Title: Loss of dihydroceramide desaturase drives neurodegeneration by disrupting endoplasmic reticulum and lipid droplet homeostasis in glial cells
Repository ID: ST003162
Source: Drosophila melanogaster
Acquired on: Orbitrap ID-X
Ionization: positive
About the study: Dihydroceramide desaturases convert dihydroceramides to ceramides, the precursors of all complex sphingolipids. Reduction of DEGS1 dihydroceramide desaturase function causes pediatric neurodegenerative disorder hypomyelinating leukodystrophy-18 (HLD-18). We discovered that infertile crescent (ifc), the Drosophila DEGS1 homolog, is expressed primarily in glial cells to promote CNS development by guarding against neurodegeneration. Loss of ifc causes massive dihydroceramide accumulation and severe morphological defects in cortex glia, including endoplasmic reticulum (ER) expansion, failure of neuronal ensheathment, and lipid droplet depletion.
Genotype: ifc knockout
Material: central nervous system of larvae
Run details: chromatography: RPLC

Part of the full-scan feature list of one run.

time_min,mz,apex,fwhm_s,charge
10.04,359.316,3.2e5,7,1
10.17,1086.729,2.4e5,6,1
10.37,1042.703,2.3e5,5,1
10.65,468.441,1.2e6,8,1
10.68,656.226,3.0e5,6,1
10.69,628.195,7.0e5,6,1
11.48,616.478,2.7e5,5,1
11.93,722.431,1.2e6,6,1
11.93,666.368,1.1e6,5,1
11.93,638.337,3.0e5,6,1
11.93,708.415,1.6e6,6,1
11.93,621.311,2.7e5,5,1
11.93,694.400,2.4e5,5,1
12.02,540.426,7.1e5,6,1
12.40,220.935,3.4e5,283,-
12.64,824.528,3.7e5,6,1
12.65,702.213,9.0e5,5,1
12.65,730.245,3.1e5,5,1
12.90,440.863,2.3e5,238,-
13.04,934.640,4.6e5,5,1
13.04,850.544,4.1e5,6,1
13.04,962.671,3.1e5,5,1
13.23,758.497,2.7e5,6,1
13.33,850.544,4.5e5,6,1
13.43,754.538,9.4e5,8,1
13.56,876.559,8.4e5,5,1
13.56,678.507,2.4e5,8,1
13.56,686.476,2.3e5,6,1
13.66,242.917,2.4e5,239,-
13.73,740.546,3.1e5,5,1
13.73,784.512,1.5e6,7,1
13.73,806.494,2.3e5,7,1
13.74,698.499,2.9e5,6,1
13.84,712.491,7.4e5,6,1
13.85,704.522,4.6e6,8,1
13.86,726.504,2.3e5,8,1
13.89,517.392,5.9e5,6,1
13.89,604.497,3.8e5,6,1
13.89,562.450,3.3e5,6,1
13.89,618.513,2.3e5,6,1
13.95,826.544,8.9e5,6,1
13.95,809.517,3.4e5,6,1
13.95,549.488,3.3e5,7,1
13.95,831.499,3.1e5,6,1
13.99,724.515,2.9e5,6,1
13.99,766.562,2.4e5,5,1
14.10,928.484,4.2e5,6,1
14.11,730.538,2.4e7,7,1
14.11,752.520,1.6e6,6,1
14.15,734.496,6.2e5,7,1
14.16,648.487,1.7e6,5,1
14.16,690.534,7.0e5,5,1
14.16,625.411,2.9e5,5,-
14.16,603.429,1.1e6,5,1
14.18,852.559,1.8e6,13,1
14.18,835.533,4.4e5,13,1
14.18,575.503,4.4e5,14,1
14.18,857.515,4.2e5,13,1
14.18,704.549,3.9e5,5,-
14.18,880.591,3.8e5,12,1
14.18,554.442,3.2e5,6,1
14.26,776.232,1.3e6,5,1
14.26,804.264,6.3e5,5,1
14.26,803.243,2.9e5,5,1
14.26,684.458,2.6e5,5,1
14.28,662.476,2.3e6,6,1
14.29,203.085,1.1e6,2,1
14.29,203.081,6.9e5,2,-
14.31,568.457,1.1e6,6,1
14.35,635.512,4.4e6,6,1
14.36,657.494,5.6e5,6,1
14.36,494.493,2.3e5,6,-
14.38,760.512,4.6e6,7,1
14.38,782.494,6.3e5,8,1
14.46,756.554,9.2e6,8,1
14.46,778.536,4.6e5,7,1
14.51,878.575,1.6e6,5,1
14.51,883.530,3.5e5,6,1
14.51,601.519,3.0e5,5,1
14.51,737.604,2.9e5,7,1
14.51,861.548,2.8e5,6,1
14.51,906.606,2.6e5,5,1
14.54,688.491,7.2e6,6,1
14.54,710.473,8.0e5,6,1
14.54,732.455,2.4e5,7,1
14.61,576.450,2.3e5,2,-
14.62,459.387,3.6e5,5,1
14.67,553.390,1.2e7,9,-
14.67,589.461,2.6e6,2,1
14.67,590.481,8.4e5,5,1
14.67,718.538,3.8e5,7,-
14.67,751.335,3.4e5,7,1
14.67,615.360,3.1e5,4,1
14.67,766.523,2.7e5,3,1
14.67,531.408,1.9e8,5,1
14.67,576.466,6.9e7,5,1
14.67,618.512,5.3e7,5,1
14.67,632.528,4.4e7,5,1
14.67,604.497,7.9e6,5,1
14.67,575.445,4.8e6,8,1
14.67,1108.870,2.5e6,4,1
14.67,646.544,7.0e5,5,1
14.67,345.209,4.5e5,4,1
14.67,1100.766,3.4e5,4,-
14.67,1105.845,2.6e5,5,-
14.68,555.385,4.6e5,8,1
14.68,729.354,2.5e5,5,1
14.70,1061.807,2.1e7,4,1
14.70,1083.789,1.3e7,4,1
14.70,1106.865,8.4e6,4,1
14.70,554.393,4.1e6,9,1
14.70,1078.834,3.9e6,4,1
14.70,569.364,1.6e6,8,1
14.70,534.417,1.3e6,5,1
14.70,1099.763,7.2e5,4,-
14.70,588.465,6.9e5,4,-
14.70,638.367,3.3e5,5,-
14.70,808.510,3.3e5,8,1
14.70,1316.928,2.7e5,3,1
14.70,580.468,2.5e5,4,-
14.70,513.397,2.4e5,4,-
14.70,786.528,3.6e6,7,1
14.70,532.434,3.3e5,5,-
14.70,531.445,2.3e5,6,-
14.80,878.575,5.7e5,4,1
14.80,674.557,4.8e5,5,1
14.80,576.451,3.4e5,2,-
14.80,379.336,2.8e5,5,-
14.80,592.460,6.7e6,4,1
14.80,564.429,6.0e6,4,1
14.80,782.569,2.3e6,5,1
14.80,569.385,1.6e6,5,1
14.80,634.507,9.9e5,5,1
14.80,547.403,5.8e5,4,1
14.80,659.512,4.3e5,5,1
14.80,585.359,2.9e5,5,1
14.80,591.440,2.8e5,4,-
14.80,620.492,2.6e5,4,1
14.81,648.523,4.8e5,5,1
14.82,744.554,4.0e5,11,1
14.84,714.507,3.7e6,7,1
14.88,736.489,4.6e5,6,1
14.94,220.935,2.5e5,34,-
15.00,786.528,2.9e5,7,1
15.01,392.331,3.3e5,7,1
15.10,714.507,4.5e6,6,1
15.10,706.538,1.3e6,7,1
15.10,736.489,6.1e5,6,1
15.10,758.471,2.3e5,6,1
15.26,769.580,2.7e5,6,-
15.28,768.577,5.6e5,5,-
15.28,698.499,4.1e5,5,1
15.29,726.531,7.0e5,5,1
15.30,762.504,3.0e5,7,-
15.30,742.529,2.7e5,7,1
15.32,740.522,2.4e6,7,1
15.32,854.575,1.3e6,6,1
15.32,837.548,3.7e5,6,1
15.32,859.530,3.6e5,6,1
15.32,732.592,3.5e5,5,1
15.32,577.519,3.3e5,6,1
15.32,777.594,2.8e5,5,1
15.34,790.607,5.9e5,5,-
15.34,1464.099,5.1e5,5,1
15.34,819.658,2.5e5,5,1
15.34,770.509,2.5e5,6,1
15.35,776.591,6.0e5,5,-
15.35,952.481,3.0e5,9,1
15.35,882.606,2.5e5,6,1
15.36,732.553,5.0e7,6,1
15.36,754.535,3.1e6,7,1
15.36,839.513,4.4e5,8,1
15.36,930.499,4.0e5,8,1
15.36,791.610,2.6e5,5,-
15.36,822.523,2.5e5,7,1
15.42,590.481,3.5e5,6,1
15.42,545.423,3.8e5,6,1
15.44,632.528,3.2e5,6,1
15.46,661.528,2.3e5,6,1
15.51,664.491,7.0e5,6,1
15.51,885.546,3.5e5,7,1
15.51,908.622,2.6e5,6,1
15.52,762.528,2.0e6,8,1
15.52,880.590,1.4e6,6,1
15.52,803.610,3.9e5,5,1
15.52,863.564,3.7e5,5,1
15.52,817.625,3.5e5,5,1
15.52,603.535,3.1e5,6,1
15.53,762.581,2.7e5,6,1
15.55,758.569,6.0e7,6,1
15.55,780.551,3.4e6,8,1
15.55,816.622,6.5e5,6,-
15.55,956.515,4.8e5,9,1
15.55,784.510,4.2e5,8,-
15.55,978.496,2.7e5,9,-
15.55,796.525,2.4e5,7,1
15.55,802.606,7.6e5,5,-
15.56,850.251,1.2e6,5,1
15.56,878.282,4.3e5,6,-
15.56,865.528,4.2e5,9,-
15.56,845.674,3.0e5,6,1
15.56,879.283,4.0e5,6,1
15.58,877.262,3.1e5,5,-
15.68,810.525,1.5e6,8,1
15.68,832.507,3.9e5,9,1
15.71,788.543,1.7e7,6,1
15.71,833.601,6.4e5,6,1
15.71,603.535,4.8e5,6,1
15.71,1237.823,4.3e5,6,-
15.72,690.507,2.1e7,7,-
15.72,1238.842,2.2e6,5,1
15.72,1210.812,1.2e6,5,1
15.72,1478.042,5.8e5,5,1
15.72,1251.839,2.7e5,6,1
15.72,550.491,2.5e5,6,-
15.72,692.513,2.0e6,6,1
15.73,735.565,2.4e5,6,1
15.73,777.612,3.0e5,7,1
15.74,691.510,8.6e6,6,-
15.74,549.488,6.4e5,6,-
15.74,1380.006,5.0e5,5,1
15.74,791.627,2.5e5,7,1
15.77,712.489,1.6e6,8,1
15.77,734.471,3.9e5,8,1
15.84,784.585,8.6e6,9,1
15.84,806.567,5.0e5,6,1
15.91,716.522,2.4e7,12,1
15.91,1432.037,6.3e5,5,1
15.91,575.503,4.8e5,12,1
15.91,803.627,4.0e5,12,1
15.91,817.643,3.4e5,12,1
15.91,828.622,2.8e5,5,1
15.91,1454.018,2.4e5,5,1
15.94,663.543,1.1e7,7,1
15.94,685.525,1.1e6,7,1
15.94,1379.057,4.5e5,5,1
15.94,522.524,4.4e5,7,1
15.96,707.507,2.4e5,8,1
16.00,746.569,8.0e5,8,1
16.03,700.528,2.3e5,6,1
16.05,738.504,2.0e6,14,1
16.05,760.486,6.4e5,14,1
16.05,914.468,2.3e5,15,1
16.05,638.608,2.3e5,11,1
16.19,772.585,3.6e5,7,1
16.20,742.538,8.4e6,6,1
16.20,764.520,1.2e6,6,-
16.20,786.502,4.6e5,7,1
16.22,765.523,5.8e5,6,1
16.23,534.501,4.3e5,36,1
16.23,548.517,2.8e5,39,1
16.24,492.454,2.6e5,46,1
16.24,702.588,6.2e5,6,1
16.25,724.570,3.2e5,5,1
16.28,512.504,3.8e5,6,1
16.37,704.522,6.1e5,6,1
16.45,734.570,1.2e6,7,1
16.45,742.538,2.5e6,6,1
16.47,764.520,4.0e5,6,-
16.54,730.538,3.9e5,7,1
16.55,882.606,2.3e5,6,1
16.61,760.584,4.8e7,6,1
16.61,782.566,3.9e6,6,1
16.61,676.527,6.8e5,5,1
16.61,867.544,6.1e5,8,1
16.61,804.622,6.1e5,5,1
16.61,818.638,6.0e5,5,1
16.61,958.530,3.5e5,6,1
16.61,850.554,3.2e5,7,1
16.61,798.541,2.7e5,6,-
16.61,783.068,2.7e5,6,1
16.61,847.689,2.6e5,5,-
16.63,951.280,4.0e5,5,-
16.63,952.301,3.9e5,5,-
16.63,954.300,2.9e5,5,1
16.65,924.269,9.7e5,5,1
16.65,953.301,3.5e5,5,-
16.65,531.408,2.3e5,2,-
16.65,952.280,2.3e5,6,1
16.75,551.632,4.3e5,13,-
16.76,790.559,2.2e6,6,1
16.76,812.541,4.4e5,6,-
16.78,550.629,1.0e6,13,-
16.78,786.600,2.7e7,7,1
16.78,808.582,2.0e6,7,1
16.78,893.560,3.5e5,8,1
16.78,830.638,3.2e5,5,1
16.78,844.653,3.1e5,5,-
16.78,693.526,2.9e5,6,-
16.78,813.544,2.3e5,6,-
16.81,1194.817,1.5e6,5,1
16.81,1222.847,1.2e6,5,1
16.81,692.522,5.8e5,7,-
16.81,1221.828,3.6e5,5,-
16.81,1235.844,2.6e5,5,1
16.89,702.543,3.1e5,6,1
16.89,689.559,2.4e5,6,-
16.92,762.502,7.2e5,10,1
16.93,830.638,3.3e5,5,1
16.93,718.571,2.7e5,6,-
16.96,1458.550,2.9e5,5,-
16.97,718.538,9.0e7,6,1
16.97,1436.067,6.7e6,5,1
16.97,740.520,4.6e6,9,1
16.97,577.519,2.2e6,6,1
16.97,805.642,1.5e6,6,1
16.97,1458.048,1.4e6,6,1
16.97,819.658,1.3e6,6,1
16.97,763.595,1.1e6,6,1
16.97,802.490,4.1e5,8,1
16.97,758.569,3.1e5,6,1
16.97,774.600,2.6e5,7,1
16.97,894.502,2.5e5,8,1
16.97,531.408,2.5e5,3,1
16.97,762.575,2.4e5,6,1
16.97,785.581,2.3e5,5,-
16.98,756.493,3.3e5,7,-
17.08,1462.083,4.7e5,6,1
17.10,604.538,4.0e5,5,-
17.10,828.506,2.3e5,7,1
17.11,845.674,7.6e5,6,1
17.11,789.611,3.7e5,6,1
17.12,744.553,4.3e7,6,1
17.12,831.658,7.9e5,6,1
17.12,766.535,3.5e6,8,1
17.12,1488.098,2.0e6,4,1
17.12,603.535,8.8e5,6,-
17.12,536.165,3.3e5,5,1
17.12,782.509,2.6e5,6,1
17.17,788.517,7.3e5,10,1
17.29,728.558,8.0e6,6,1
17.29,691.575,5.0e6,6,1
17.29,750.540,1.0e6,6,1
17.29,713.557,7.3e5,6,1
17.29,772.522,3.6e5,8,1
17.29,735.538,2.4e5,7,1
17.55,732.554,4.1e5,6,1
17.57,998.288,6.2e5,5,1
17.57,1025.299,5.5e5,6,1
17.63,540.535,1.8e6,5,1
17.63,624.640,9.3e5,16,-
17.63,562.517,3.5e5,5,1
17.63,639.659,3.2e5,15,-
17.65,537.535,9.9e5,16,1
17.65,638.656,7.4e5,14,-
17.65,582.593,5.0e5,16,1
17.65,625.644,4.0e5,16,1
17.76,560.471,4.0e5,6,1
17.80,788.616,2.1e6,7,1
17.81,748.523,6.4e5,7,1
17.81,704.559,9.3e6,6,1
17.81,726.541,1.6e6,7,1
17.89,818.590,2.6e5,6,1
17.94,720.554,3.0e5,6,1
18.04,752.556,1.0e6,6,1
18.04,774.538,3.9e5,6,1
18.05,730.574,7.5e6,6,1
18.09,746.569,1.6e7,6,1
18.09,768.551,2.1e6,7,1
18.09,1492.130,3.4e5,4,1
18.09,833.674,3.2e5,6,1
18.09,605.550,3.1e5,6,1
18.09,847.689,2.9e5,6,1
18.10,790.533,6.2e5,8,1
18.32,1413.004,1.9e6,6,1
18.32,1427.019,9.8e5,6,1
18.33,737.546,1.1e6,8,1
18.33,1370.956,8.8e5,5,1
18.34,750.558,2.5e7,8,1
18.34,764.574,2.4e7,8,1
18.34,708.511,1.4e7,7,1
18.34,663.454,8.0e6,6,1
18.34,680.480,5.7e6,6,1
18.34,685.436,1.8e6,7,1
18.34,707.491,1.2e6,7,-
18.34,778.589,9.4e5,6,1
18.34,722.510,5.8e5,8,1
18.34,706.496,5.3e5,6,-
18.34,1398.988,2.3e5,6,1
18.36,736.543,2.3e6,8,-
18.36,721.507,1.1e6,8,-
18.37,1072.307,5.7e5,5,1
18.37,1099.317,4.1e5,5,1
18.41,610.184,4.7e6,6,1
18.41,756.590,8.4e5,6,1
18.60,718.538,2.0e6,2,1
18.60,531.408,1.9e6,1,1
18.60,744.554,1.7e6,1,1
18.60,618.513,1.4e6,1,-
18.60,576.466,1.1e6,2,-
18.60,760.585,9.4e5,2,1
18.60,632.528,8.3e5,1,-
18.60,746.569,8.1e5,1,1
18.60,786.601,6.8e5,2,1
18.60,704.559,5.5e5,1,1
18.60,730.575,4.9e5,1,1
18.60,707.491,4.6e5,2,-
18.60,624.640,2.8e5,2,1
18.60,537.535,2.6e5,5,-
18.60,766.534,2.3e5,2,1
